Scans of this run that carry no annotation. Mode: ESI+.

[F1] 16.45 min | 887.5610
m_z = { 99.0835, 236.9865, 294.9380, 469.9252, 631.3370, 634.9657, 645.3482, 646.3455, 731.8199, 835.1600, 854.7149, 874.9730, 885.6087, 887.5684 };
abundance = { 36, 33, 34, 31, 57, 32, 58, 92, 33, 33, 34, 32, 33, 999 };

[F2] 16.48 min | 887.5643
m_z = { 243.9496, 432.9184, 614.0963, 631.3315, 632.3185, 645.3309, 648.7885, 659.3581, 660.3536, 661.3536, 725.5159, 726.5156, 885.5995, 887.5717 };
abundance = { 39, 40, 46, 84, 83, 62, 40, 52, 69, 48, 42, 48, 46, 999 };

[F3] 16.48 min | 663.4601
m_z = { 187.0706, 233.1600, 234.1031, 283.2599, 362.9211, 374.3033, 458.8388, 524.0074, 537.1428, 559.1830, 638.4120, 646.5091, 661.4428, 663.4666 };
abundance = { 46, 34, 35, 33, 36, 37, 33, 36, 34, 42, 42, 33, 34, 999 };

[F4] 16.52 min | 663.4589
m_z = { 98.0422, 199.0889, 226.9533, 309.0251, 325.2829, 489.8908, 498.9146, 520.9185, 558.5527, 565.2997, 607.3676, 621.4181, 630.4111, 663.4649 };
abundance = { 14, 14, 18, 15, 15, 15, 15, 14, 14, 14, 14, 14, 13, 999 };

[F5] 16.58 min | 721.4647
m_z = { 95.0889, 101.0648, 115.0908, 183.0742, 298.2875, 299.2578, 301.1959, 439.7747, 441.2923, 516.7975, 576.4966, 578.5131, 595.9140, 721.4698 };
abundance = { 83, 85, 89, 77, 79, 85, 79, 83, 142, 83, 89, 83, 79, 999 };

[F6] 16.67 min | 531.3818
m_z = { 198.9706, 201.9888, 221.1938, 231.8909, 285.3065, 305.2572, 308.8950, 322.3632, 346.2619, 426.7651, 491.5477, 510.2203, 529.2684, 531.3849 };
abundance = { 17, 16, 17, 16, 16, 16, 17, 17, 17, 19, 18, 18, 17, 999 };

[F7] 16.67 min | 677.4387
m_z = { 158.9626, 159.1182, 200.9492, 299.8943, 355.3128, 362.9053, 373.2843, 388.8561, 545.3187, 591.4467, 592.5460, 611.0361, 634.1534, 677.4461 };
abundance = { 73, 82, 68, 65, 68, 68, 67, 63, 62, 67, 85, 75, 97, 999 };

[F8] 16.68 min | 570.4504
m_z = { 117.1387, 158.9660, 162.0186, 204.0051, 217.1657, 257.2413, 306.8973, 359.3197, 371.2212, 431.9195, 501.0009, 533.3286, 556.4228, 570.4474 };
abundance = { 546, 946, 586, 533, 719, 733, 559, 666, 999, 559, 573, 773, 666, 813 };

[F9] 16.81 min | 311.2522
m_z = { 107.0826, 126.0573, 171.0154, 224.8593, 252.1340, 270.2973, 272.2577, 293.9037, 305.0045, 309.1271, 309.2079, 311.2557 };
abundance = { 81, 60, 78, 73, 63, 61, 55, 66, 78, 152, 72, 999 };

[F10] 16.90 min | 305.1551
m_z = { 129.9890, 158.9727, 167.1098, 235.7930, 239.0315, 259.2437, 274.9766, 281.2766, 286.1983, 290.1379, 299.0093, 301.1608, 303.1487, 305.1559 };
abundance = { 26, 28, 22, 34, 22, 24, 28, 31, 22, 24, 23, 23, 24, 999 };

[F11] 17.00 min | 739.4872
m_z = { 107.0823, 226.9483, 255.1163, 453.2739, 497.2630, 498.2720, 511.8571, 524.8358, 576.4977, 735.4308, 735.4832, 736.4857, 737.4688, 739.4957 };
abundance = { 80, 93, 87, 83, 157, 83, 77, 75, 87, 85, 138, 83, 154, 999 };

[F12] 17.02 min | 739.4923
m_z = { 270.0060, 397.3249, 442.8604, 448.5162, 451.2688, 489.3228, 497.2647, 497.2742, 511.3010, 575.5065, 736.4940, 737.4849, 737.5399, 739.4974 };
abundance = { 102, 95, 146, 118, 100, 128, 225, 173, 97, 158, 104, 104, 100, 999 };

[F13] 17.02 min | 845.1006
m_z = { 226.9683, 268.9670, 273.1154, 288.7399, 305.2301, 320.9503, 363.2095, 441.2953, 644.1381, 668.5726, 779.5259, 807.9758, 841.5649, 845.1095 };
abundance = { 95, 115, 80, 97, 99, 103, 82, 86, 78, 113, 86, 80, 92, 999 };

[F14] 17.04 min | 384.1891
m_z = { 272.0678, 290.9830, 299.7121, 319.9880, 337.2806, 343.2246, 382.1508, 382.4076, 382.4621, 384.1916 };
abundance = { 209, 47, 59, 53, 55, 62, 40, 51, 40, 999 };

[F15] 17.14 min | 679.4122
m_z = { 100.1143, 169.0501, 199.0771, 212.1962, 219.1734, 359.2666, 401.2253, 430.0646, 436.3116, 500.8044, 508.1360, 651.0500, 677.3972, 679.4171 };
abundance = { 18, 25, 17, 16, 18, 15, 15, 17, 15, 14, 14, 16, 39, 999 };

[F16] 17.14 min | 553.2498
m_z = { 117.9565, 173.0877, 191.1814, 226.9547, 237.0995, 239.9090, 403.1858, 419.1828, 446.9861, 449.1685, 451.3435, 453.1678, 468.3256, 553.2542 };
abundance = { 75, 76, 66, 133, 71, 68, 73, 86, 98, 110, 95, 78, 88, 999 };

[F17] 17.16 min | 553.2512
m_z = { 73.9174, 238.7486, 239.0070, 280.9364, 298.1565, 397.8330, 419.1885, 420.8570, 421.1960, 484.3510, 519.7830, 542.1030, 550.6158, 553.2557 };
abundance = { 39, 55, 35, 46, 34, 48, 98, 39, 39, 52, 46, 41, 40, 999 };

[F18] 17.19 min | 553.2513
m_z = { 150.0961, 184.8802, 185.8313, 229.1203, 264.9344, 298.7585, 315.0123, 370.7090, 419.1806, 420.1807, 445.4987, 533.6651, 551.2742, 553.2542 };
abundance = { 44, 40, 40, 40, 35, 46, 36, 43, 86, 44, 46, 38, 35, 999 };

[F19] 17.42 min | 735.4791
m_z = { 115.0931, 150.1330, 226.9542, 289.2073, 391.8936, 483.2585, 497.2613, 511.2961, 549.4922, 550.4890, 575.5190, 733.4628, 733.5446, 735.4855 };
abundance = { 94, 89, 152, 94, 91, 110, 113, 94, 94, 101, 106, 99, 84, 999 };

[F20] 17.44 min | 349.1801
m_z = { 238.0449, 279.1378, 293.2247, 294.8664, 347.1715, 347.3004, 349.1824 };
abundance = { 60, 78, 68, 76, 66, 93, 999 };

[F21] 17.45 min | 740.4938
m_z = { 173.0819, 263.1845, 309.1228, 325.2781, 379.2342, 380.2621, 497.2682, 498.2802, 563.4620, 667.3168, 736.4966, 737.4993, 738.5013, 740.4987 };
abundance = { 175, 182, 189, 175, 178, 182, 367, 182, 175, 178, 189, 310, 271, 999 };

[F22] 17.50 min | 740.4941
m_z = { 109.0277, 150.9023, 158.9607, 164.0098, 195.0046, 376.3068, 402.3010, 489.9315, 497.2677, 498.9077, 511.2885, 736.4786, 738.4807, 740.4986 };
abundance = { 295, 238, 233, 254, 264, 342, 254, 249, 347, 295, 409, 321, 316, 999 };

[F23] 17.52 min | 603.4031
m_z = { 95.0464, 149.1348, 173.0807, 245.2140, 255.8428, 397.2350, 443.2886, 546.3904, 556.4438, 570.6040, 600.4111, 601.3711, 601.4370, 601.8923 };
abundance = { 839, 678, 963, 714, 874, 731, 749, 768, 963, 839, 839, 768, 714, 999 };

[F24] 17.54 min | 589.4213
m_z = { 173.0786, 237.2104, 301.2060, 317.1354, 327.1089, 371.1587, 492.3209, 493.1781, 553.5820, 570.3125, 587.2197, 587.4486, 587.5210, 589.4294 };
abundance = { 54, 50, 51, 72, 57, 57, 57, 50, 56, 51, 57, 67, 79, 999 };

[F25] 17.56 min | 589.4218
m_z = { 159.1134, 173.0783, 174.0846, 194.1046, 226.9472, 239.1514, 371.0616, 555.3536, 567.0848, 569.4572, 570.9829, 586.3759, 586.4783, 589.4276 };
abundance = { 47, 185, 46, 62, 88, 48, 44, 59, 53, 61, 54, 73, 52, 999 };

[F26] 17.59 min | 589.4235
m_z = { 145.1245, 158.9574, 173.0774, 217.0987, 262.9362, 299.2611, 348.1393, 566.8721, 570.8265, 571.4877, 571.5448, 587.3045, 587.4805, 589.4292 };
abundance = { 99, 71, 314, 79, 86, 88, 119, 97, 82, 79, 84, 119, 86, 999 };

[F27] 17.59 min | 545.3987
m_z = { 184.8857, 211.0995, 270.2907, 270.9783, 299.2611, 300.2586, 328.3234, 412.3305, 507.9760, 510.3564, 524.4659, 525.4212, 543.3588, 545.4020 };
abundance = { 65, 65, 82, 59, 65, 59, 85, 92, 82, 78, 98, 65, 63, 999 };

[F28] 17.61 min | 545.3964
m_z = { 147.1142, 200.8565, 205.0473, 256.9386, 263.1072, 270.2775, 299.2542, 314.2604, 399.2206, 424.3803, 450.3432, 513.5085, 537.5669, 545.3997 };
abundance = { 58, 46, 49, 46, 66, 60, 60, 49, 49, 50, 53, 54, 56, 999 };

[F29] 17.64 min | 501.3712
m_z = { 182.1270, 226.9535, 285.2594, 293.2004, 359.7726, 362.9255, 365.7927, 392.1955, 399.2113, 432.4043, 441.3066, 443.2951, 453.3164, 501.3747 };
abundance = { 83, 67, 67, 63, 70, 110, 80, 77, 67, 73, 97, 74, 73, 999 };

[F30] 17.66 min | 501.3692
m_z = { 91.9457, 146.1090, 158.9627, 185.0451, 226.9528, 289.7617, 339.0738, 362.9172, 437.2231, 439.3650, 476.5502, 490.9833, 499.3868, 501.3734 };
abundance = { 46, 46, 44, 48, 108, 51, 48, 80, 49, 47, 47, 50, 57, 999 };

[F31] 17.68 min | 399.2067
m_z = { 64.0670, 129.9869, 137.1284, 139.1637, 194.8707, 226.9596, 242.2675, 265.9596, 283.1493, 320.9856, 382.2985, 397.2854, 397.3407, 399.2101 };
abundance = { 51, 46, 46, 46, 64, 48, 50, 47, 55, 46, 46, 87, 49, 999 };

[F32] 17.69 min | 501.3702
m_z = { 90.9750, 119.0792, 139.9443, 172.0813, 226.9516, 294.9392, 320.8608, 328.1355, 400.2058, 438.2603, 455.3195, 496.2636, 499.3788, 501.3758 };
abundance = { 44, 44, 48, 46, 46, 46, 40, 52, 49, 44, 47, 55, 123, 999 };

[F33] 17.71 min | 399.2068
m_z = { 128.9494, 146.9329, 176.1492, 229.1861, 264.9274, 265.8709, 272.8746, 275.0984, 328.9612, 373.3687, 396.3293, 396.7771, 397.3210, 399.2081 };
abundance = { 51, 55, 52, 71, 50, 50, 55, 63, 53, 51, 66, 55, 51, 999 };

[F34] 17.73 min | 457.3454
m_z = { 181.9340, 184.9830, 209.0396, 220.9988, 273.3094, 281.2737, 349.6895, 357.1392, 391.8140, 418.4557, 429.2983, 455.2845, 455.3265, 457.3481 };
abundance = { 56, 55, 50, 50, 56, 57, 59, 68, 52, 54, 73, 84, 97, 999 };

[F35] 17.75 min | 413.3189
m_z = { 140.9638, 147.1194, 175.1424, 215.0979, 226.9482, 283.0932, 318.0834, 318.2290, 368.4104, 371.2237, 374.2710, 375.9363, 411.3075, 413.3238 };
abundance = { 56, 40, 55, 41, 51, 61, 69, 46, 62, 48, 43, 46, 46, 999 };

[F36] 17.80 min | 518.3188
m_z = { 173.0752, 210.1261, 226.9474, 447.9138, 475.2399, 475.2746, 480.8101, 492.9974, 515.3542, 515.4439, 516.3571, 516.4513, 516.6890, 518.3195 };
abundance = { 70, 87, 74, 82, 72, 65, 97, 99, 999, 236, 976, 154, 69, 313 };

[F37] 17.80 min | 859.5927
m_z = { 173.0752, 203.0345, 268.9605, 326.1057, 344.1622, 351.1652, 372.9392, 441.2966, 442.1446, 442.2987, 474.1081, 485.8470, 511.3327, 556.4195 };
abundance = { 95, 91, 101, 87, 91, 108, 101, 999, 97, 343, 99, 108, 99, 95 };

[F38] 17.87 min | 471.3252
m_z = { 128.9861, 190.9374, 199.0500, 213.1783, 241.1541, 265.9563, 269.9705, 321.0079, 337.1498, 402.6682, 468.8059, 469.3210, 469.3878, 471.3283 };
abundance = { 62, 58, 61, 67, 61, 118, 83, 64, 64, 65, 64, 82, 85, 999 };

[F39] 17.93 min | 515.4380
m_z = { 143.0197, 184.8856, 220.1711, 346.9554, 362.2996, 427.8521, 451.2432, 456.0165, 474.8014, 478.2164, 507.3389, 512.0256, 512.8141, 513.4077 };
abundance = { 563, 935, 538, 576, 512, 538, 999, 538, 563, 653, 679, 525, 627, 576 };

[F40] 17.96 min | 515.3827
m_z = { 78.0639, 174.0846, 184.8883, 224.8830, 226.9562, 308.8815, 357.2858, 422.7007, 474.3287, 511.8299, 512.3024, 512.3408, 513.3812, 515.3856 };
abundance = { 88, 75, 75, 73, 81, 71, 78, 98, 73, 86, 88, 85, 78, 999 };

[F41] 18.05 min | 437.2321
m_z = { 131.0853, 279.1645, 339.2923, 339.3490, 352.3481, 357.3541, 358.3503, 369.1393, 369.2732, 371.1698, 390.4361, 399.7848, 421.3677, 437.2353 };
abundance = { 389, 441, 397, 757, 309, 999, 367, 382, 294, 639, 389, 316, 771, 874 };

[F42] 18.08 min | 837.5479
m_z = { 173.0731, 174.0777, 226.9504, 248.0700, 340.9711, 360.2107, 421.2424, 424.2237, 541.8615, 553.9934, 833.7590, 834.7872, 835.7515, 837.5554 };
abundance = { 153, 149, 144, 107, 109, 97, 130, 104, 100, 97, 97, 112, 119, 999 };

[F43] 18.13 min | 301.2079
m_z = { 84.9883, 95.0887, 133.0797, 151.1657, 178.9658, 188.0351, 195.2428, 208.0417, 258.2505, 276.2517, 283.1804, 284.1343, 299.2530, 301.2100 };
abundance = { 90, 82, 74, 85, 65, 67, 70, 65, 133, 90, 99, 85, 152, 999 };

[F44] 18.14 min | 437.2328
m_z = { 134.0043, 188.1006, 277.1390, 281.9443, 282.1950, 340.3427, 348.3908, 357.3489, 371.1561, 372.2201, 403.7855, 421.3600, 422.3929, 437.2352 };
abundance = { 331, 344, 344, 304, 284, 344, 271, 635, 298, 304, 384, 370, 318, 999 };

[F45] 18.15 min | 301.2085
m_z = { 103.0753, 112.0804, 184.8852, 201.9435, 219.9905, 231.1669, 240.1650, 240.2421, 255.1290, 257.2606, 258.2479, 287.0606, 296.1866, 301.2099 };
abundance = { 85, 63, 82, 81, 63, 76, 85, 141, 87, 92, 253, 63, 70, 999 };

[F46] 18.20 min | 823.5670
m_z = { 116.8955, 192.1323, 221.1708, 222.1812, 226.9589, 250.1739, 258.0529, 403.3221, 408.3036, 409.3088, 441.3004, 442.3078, 820.5621, 823.5725 };
abundance = { 85, 87, 151, 85, 87, 239, 111, 129, 210, 108, 151, 106, 95, 999 };

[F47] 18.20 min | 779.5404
m_z = { 118.0842, 226.9439, 333.3295, 337.9239, 352.1610, 393.2291, 568.9343, 606.5821, 641.1399, 692.2032, 776.0052, 777.2643, 777.5148, 779.5449 };
abundance = { 81, 70, 79, 79, 84, 73, 82, 75, 73, 72, 73, 76, 100, 999 };

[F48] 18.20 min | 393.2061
m_z = { 140.0313, 172.9649, 177.1626, 281.2599, 313.1734, 323.1607, 329.0048, 335.1671, 350.1879, 355.1929, 372.2161, 391.2439, 391.2934, 393.2049 };
abundance = { 57, 54, 60, 74, 90, 60, 86, 63, 56, 74, 69, 84, 111, 999 };

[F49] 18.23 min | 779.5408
m_z = { 107.0805, 210.0336, 336.9807, 362.9211, 416.7067, 457.3180, 576.5065, 641.1810, 734.3479, 759.6810, 763.3226, 775.7234, 777.5599, 779.5492 };
abundance = { 45, 67, 44, 73, 49, 44, 49, 54, 44, 46, 50, 49, 101, 999 };

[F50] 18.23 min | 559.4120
m_z = { 170.1106, 170.9709, 173.0765, 306.2093, 313.3506, 317.8447, 340.6593, 449.1653, 524.4814, 557.0894, 557.3067, 557.3517, 557.4274, 559.4171 };
abundance = { 88, 88, 99, 110, 129, 84, 86, 86, 89, 118, 101, 133, 93, 999 };

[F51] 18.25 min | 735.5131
m_z = { 226.9599, 286.9734, 314.2848, 455.2939, 503.4144, 549.4850, 550.4913, 562.0385, 620.4156, 674.6635, 730.1002, 732.5624, 733.5441, 735.5189 };
abundance = { 76, 64, 64, 69, 73, 197, 113, 73, 65, 70, 74, 68, 81, 999 };

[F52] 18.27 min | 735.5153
m_z = { 137.1004, 163.8963, 217.1541, 291.1967, 359.0446, 495.2661, 549.4929, 563.4595, 714.8879, 715.4308, 733.2202, 733.4584, 733.5474, 735.5215 };
abundance = { 35, 37, 39, 34, 36, 35, 67, 43, 34, 33, 34, 41, 66, 999 };

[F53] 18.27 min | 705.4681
m_z = { 117.0871, 158.9642, 226.9529, 301.0779, 364.3630, 373.2345, 409.2759, 431.2837, 477.1630, 517.2808, 532.4283, 605.9009, 620.7971, 705.4713 };
abundance = { 75, 67, 90, 82, 62, 58, 61, 63, 61, 64, 58, 58, 63, 999 };

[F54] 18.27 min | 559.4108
m_z = { 158.9677, 180.9070, 281.1431, 381.8080, 421.2692, 430.1766, 444.8095, 485.7754, 497.3014, 509.7845, 547.8085, 555.3906, 557.0861, 557.4264 };
abundance = { 759, 620, 556, 620, 721, 569, 582, 582, 620, 632, 594, 544, 961, 999 };

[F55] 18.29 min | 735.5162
m_z = { 120.9696, 172.1308, 240.9277, 281.0496, 312.6917, 415.2933, 441.2907, 497.2686, 619.7509, 731.4263, 731.7763, 732.5451, 733.5300, 735.5212 };
abundance = { 19, 17, 20, 21, 25, 20, 19, 23, 18, 17, 19, 28, 24, 999 };

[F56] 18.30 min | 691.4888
m_z = { 158.9551, 217.1139, 240.9586, 250.0741, 302.9214, 345.1924, 419.2819, 430.9075, 506.6927, 549.4904, 553.2863, 676.7687, 689.4971, 691.4916 };
abundance = { 47, 43, 48, 49, 55, 48, 48, 44, 44, 65, 43, 58, 62, 999 };

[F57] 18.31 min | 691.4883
m_z = { 151.9648, 273.1941, 319.1909, 552.5099, 604.1927, 620.4305, 621.4491, 622.4450, 688.4948, 689.1613, 689.4204, 689.4879, 689.7303, 691.4936 };
abundance = { 24, 27, 25, 31, 25, 31, 26, 30, 25, 33, 30, 37, 25, 999 };

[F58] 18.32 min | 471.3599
m_z = { 132.0464, 238.1769, 265.9642, 330.1649, 337.2038, 343.2872, 359.8674, 375.1058, 385.9380, 390.2315, 469.2915, 469.3270, 469.4369, 471.3622 };
abundance = { 63, 51, 78, 54, 59, 62, 60, 60, 72, 55, 235, 84, 55, 999 };

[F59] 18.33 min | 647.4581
m_z = { 129.9846, 173.0763, 189.1671, 207.1731, 266.0856, 383.3422, 417.2958, 437.7813, 469.3608, 555.0674, 644.1375, 645.4060, 645.4903, 647.4626 };
abundance = { 80, 92, 80, 87, 77, 80, 94, 78, 90, 77, 90, 85, 327, 999 };

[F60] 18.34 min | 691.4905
m_z = { 117.0937, 153.1695, 226.9491, 322.2100, 549.4888, 563.4647, 620.4371, 621.4377, 657.9153, 670.9312, 681.7547, 687.5251, 688.4880, 691.4949 };
abundance = { 13, 13, 21, 14, 15, 14, 20, 16, 14, 13, 15, 13, 14, 999 };

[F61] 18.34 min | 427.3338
m_z = { 98.0895, 131.0898, 219.9880, 226.9480, 229.8076, 248.2021, 292.8874, 342.4028, 362.9210, 385.1448, 386.1884, 395.3795, 425.3726, 427.3361 };
abundance = { 67, 49, 42, 110, 61, 48, 43, 50, 44, 42, 44, 55, 43, 999 };

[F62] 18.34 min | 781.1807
m_z = { 109.1022, 246.7867, 337.1417, 339.2910, 353.7281, 365.1322, 404.1344, 521.1381, 715.2558, 777.5544, 778.5343, 779.4608, 779.5109, 781.1838 };
abundance = { 81, 78, 78, 75, 103, 85, 72, 82, 80, 93, 82, 138, 263, 999 };

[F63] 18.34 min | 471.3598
m_z = { 118.9663, 184.8967, 185.1969, 219.8817, 226.9442, 254.0561, 265.9624, 303.0846, 380.4406, 469.2722, 469.3194, 469.3912, 469.4442, 471.3636 };
abundance = { 61, 57, 56, 57, 65, 63, 70, 55, 59, 61, 162, 76, 102, 999 };

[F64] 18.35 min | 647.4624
m_z = { 181.1321, 203.1109, 217.0995, 226.9457, 251.1174, 286.1009, 304.9760, 440.9396, 473.1069, 508.8462, 520.5503, 548.4100, 645.4865, 647.4700 };
abundance = { 55, 54, 95, 102, 60, 65, 53, 59, 56, 53, 54, 72, 83, 999 };

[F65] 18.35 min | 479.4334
m_z = { 78.0902, 125.1070, 225.1457, 227.1571, 320.3228, 321.3221, 421.3593, 422.3699, 441.2960, 441.3451, 461.4259, 462.4265, 476.2726, 479.4359 };
abundance = { 90, 119, 96, 86, 85, 152, 121, 97, 179, 86, 240, 168, 91, 999 };

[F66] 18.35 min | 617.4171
m_z = { 173.0769, 214.8492, 217.1060, 218.1056, 236.1570, 237.0939, 255.2408, 362.1782, 437.1070, 613.8632, 615.4529, 615.5129, 615.5607, 617.4200 };
abundance = { 89, 87, 142, 93, 100, 89, 98, 89, 89, 93, 89, 127, 199, 999 };

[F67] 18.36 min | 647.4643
m_z = { 151.9598, 189.1752, 191.1844, 216.1842, 217.1055, 474.2933, 479.5223, 495.0844, 612.2620, 619.9443, 644.4243, 645.4085, 645.4826, 647.4652 };
abundance = { 21, 25, 22, 21, 34, 23, 24, 21, 21, 21, 23, 33, 52, 999 };

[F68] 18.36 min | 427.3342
m_z = { 148.0206, 169.9624, 177.8839, 199.2318, 213.0875, 226.9484, 301.2091, 319.3435, 324.2636, 385.1795, 410.9485, 418.8786, 425.2975, 427.3340 };
abundance = { 90, 71, 60, 66, 69, 74, 81, 68, 69, 57, 84, 62, 106, 999 };

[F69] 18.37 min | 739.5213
m_z = { 221.0892, 225.0510, 239.0913, 269.0970, 281.0378, 282.0448, 299.0570, 429.0851, 503.1102, 504.1110, 538.0598, 563.4417, 736.5063, 737.5138 };
abundance = { 315, 351, 328, 292, 369, 287, 392, 283, 278, 310, 269, 287, 999, 547 };

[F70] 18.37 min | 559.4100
m_z = { 119.8710, 217.1129, 286.9867, 324.1490, 351.1084, 390.7149, 402.3473, 435.7011, 517.4346, 525.3380, 545.5234, 551.4854, 557.4342, 559.4119 };
abundance = { 87, 97, 97, 83, 89, 87, 105, 89, 85, 85, 147, 89, 499, 999 };

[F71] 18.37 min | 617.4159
m_z = { 123.0450, 173.0781, 217.0996, 225.1962, 226.9559, 278.2105, 305.1669, 469.7787, 536.1179, 572.4432, 601.5580, 613.8538, 614.3695, 617.4205 };
abundance = { 68, 60, 67, 88, 68, 74, 73, 68, 62, 59, 63, 73, 107, 999 };

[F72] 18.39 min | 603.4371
m_z = { 168.0994, 173.0776, 177.1229, 233.1750, 265.9525, 295.9610, 301.2577, 513.3907, 546.2073, 601.3694, 601.4611, 601.5081, 601.7049, 603.4395 };
abundance = { 47, 95, 49, 53, 52, 43, 43, 47, 45, 54, 210, 66, 52, 999 };

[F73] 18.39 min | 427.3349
m_z = { 70.9295, 155.1142, 158.9602, 247.1620, 255.7529, 287.1218, 300.1428, 364.1162, 377.0589, 386.9827, 425.0116, 425.2450, 425.3575, 427.3357 };
abundance = { 67, 88, 149, 65, 86, 68, 77, 82, 84, 79, 67, 75, 189, 999 };

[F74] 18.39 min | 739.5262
m_z = { 197.9686, 281.0442, 282.0517, 299.0659, 301.0608, 415.0255, 483.3046, 497.2540, 503.1063, 735.4816, 736.4442, 736.8287, 737.4819, 739.5269 };
abundance = { 92, 141, 130, 224, 147, 127, 119, 158, 108, 130, 132, 107, 316, 999 };

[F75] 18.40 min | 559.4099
m_z = { 107.0866, 283.0956, 290.0804, 399.3668, 421.8791, 468.4513, 542.0659, 555.2736, 556.3622, 557.0860, 557.3605, 557.4317, 557.4849, 559.4174 };
abundance = { 95, 77, 79, 82, 79, 84, 97, 98, 81, 202, 82, 492, 144, 999 };

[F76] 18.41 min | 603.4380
m_z = { 144.9352, 173.0794, 265.9658, 285.9396, 299.2547, 328.2261, 350.8742, 472.1598, 540.3118, 575.4963, 599.8714, 600.3785, 601.4604, 603.4438 };
abundance = { 19, 28, 36, 21, 41, 20, 22, 19, 19, 19, 21, 21, 47, 999 };

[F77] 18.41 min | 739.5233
m_z = { 227.1933, 239.1058, 281.0367, 319.2233, 343.2286, 429.0800, 457.3311, 503.1052, 511.0581, 578.5179, 688.8937, 736.5734, 737.4670, 739.5283 };
abundance = { 91, 93, 87, 108, 107, 135, 101, 114, 103, 89, 89, 105, 126, 999 };

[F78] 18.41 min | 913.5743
m_z = { 95.1064, 217.1038, 226.9564, 304.9763, 468.0945, 643.6281, 645.3433, 646.3593, 739.5174, 810.8601, 858.3744, 910.7725, 911.5806, 913.5790 };
abundance = { 85, 210, 82, 85, 82, 84, 172, 103, 117, 80, 82, 77, 85, 999 };

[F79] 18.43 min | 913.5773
m_z = { 136.8443, 217.1052, 371.1599, 480.2731, 481.3598, 499.3756, 645.3426, 646.3430, 659.9440, 671.3591, 673.3723, 909.8208, 910.8417, 913.5870 };
abundance = { 85, 184, 109, 81, 93, 85, 116, 149, 85, 104, 87, 93, 130, 999 };

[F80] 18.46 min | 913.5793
m_z = { 217.1047, 245.0796, 407.3019, 413.1999, 424.7209, 496.3928, 626.1757, 645.3425, 646.3439, 671.3572, 702.5117, 725.5187, 911.5830, 913.5850 };
abundance = { 104, 46, 42, 46, 47, 43, 44, 152, 161, 84, 44, 79, 97, 999 };

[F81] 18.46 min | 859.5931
m_z = { 179.0009, 237.7965, 258.1461, 418.2157, 438.4692, 441.2967, 442.2952, 443.3113, 445.3898, 447.3957, 647.4614, 702.9080, 726.5162, 734.4023 };
abundance = { 97, 103, 112, 115, 97, 999, 382, 112, 99, 97, 115, 97, 110, 99 };

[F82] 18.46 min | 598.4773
m_z = { 133.0847, 143.0698, 177.1179, 226.9484, 303.1577, 305.2336, 318.2638, 352.8979, 400.9720, 401.9251, 516.0919, 565.3378, 581.4648, 596.6073 };
abundance = { 417, 464, 401, 464, 362, 409, 566, 393, 425, 354, 362, 370, 999, 511 };

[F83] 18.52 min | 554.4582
m_z = { 136.1120, 182.9639, 234.0882, 299.2995, 419.7397, 431.8305, 432.1987, 534.9863, 537.4336, 539.4404, 551.3723, 551.6320, 551.7019, 552.4408 };
abundance = { 745, 643, 898, 660, 745, 711, 779, 847, 999, 660, 660, 914, 880, 626 };

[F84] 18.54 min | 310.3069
m_z = { 111.1116, 170.1525, 172.8843, 198.2259, 205.0278, 226.2191, 238.8170, 240.2254, 254.2566, 268.2989, 269.3083, 273.7906, 294.2113, 310.3106 };
abundance = { 31, 35, 31, 34, 36, 63, 44, 31, 36, 162, 85, 31, 31, 999 };

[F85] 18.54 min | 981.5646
m_z = { 325.2764, 439.1287, 439.2163, 440.9115, 441.2989, 442.2993, 444.3158, 472.2686, 563.4663, 725.4770, 913.5911, 914.5959, 915.5872, 935.5629 };
abundance = { 94, 76, 86, 92, 314, 89, 76, 86, 210, 76, 999, 363, 149, 78 };

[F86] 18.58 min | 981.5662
m_z = { 109.0275, 441.2967, 534.4429, 671.3542, 673.3808, 685.3461, 754.0035, 794.4736, 910.5720, 913.5817, 914.5836, 915.5893, 935.5657, 979.8675 };
abundance = { 93, 227, 104, 97, 91, 108, 89, 89, 93, 999, 554, 357, 130, 93 };

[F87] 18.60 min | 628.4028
m_z = { 301.1883, 312.3011, 339.2829, 342.3582, 343.2242, 383.3132, 413.9316, 562.4487, 563.4738, 605.3080, 624.6212, 625.6329, 626.4403, 628.4045 };
abundance = { 128, 94, 98, 102, 91, 128, 96, 98, 253, 94, 128, 117, 148, 999 };

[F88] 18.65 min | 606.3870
m_z = { 173.0777, 189.1152, 200.9467, 299.0578, 338.3041, 349.8271, 395.3044, 455.2814, 473.9906, 540.9824, 591.3799, 602.5405, 603.4034, 606.3933 };
abundance = { 273, 107, 87, 91, 105, 105, 97, 124, 132, 99, 87, 89, 275, 999 };

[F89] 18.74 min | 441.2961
m_z = { 107.0885, 198.9565, 209.0132, 226.9438, 233.7343, 300.2735, 301.8241, 351.8657, 372.2466, 389.9322, 423.3680, 438.2355, 438.7937, 441.3016 };
abundance = { 66, 120, 61, 63, 65, 69, 66, 77, 66, 65, 67, 83, 62, 999 };

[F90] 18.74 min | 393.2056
m_z = { 127.9929, 131.0759, 193.9518, 195.9527, 243.9367, 305.0519, 347.1623, 352.2167, 355.8231, 375.2787, 376.1082, 391.2157, 391.3365, 393.2066 };
abundance = { 84, 59, 62, 62, 88, 59, 72, 57, 63, 81, 79, 75, 57, 999 };

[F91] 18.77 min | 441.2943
m_z = { 187.9342, 216.0086, 291.7503, 305.1562, 315.1671, 410.6941, 421.0891, 421.3651, 421.8369, 438.2327, 439.2368, 439.2787, 439.3788, 441.2982 };
abundance = { 95, 90, 95, 90, 141, 108, 117, 130, 92, 92, 95, 147, 158, 999 };

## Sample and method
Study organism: Microbial and fungal isolates from lichen
Acquired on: maXis
Run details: material: agar culture extract
Dataset: Lichen isolates
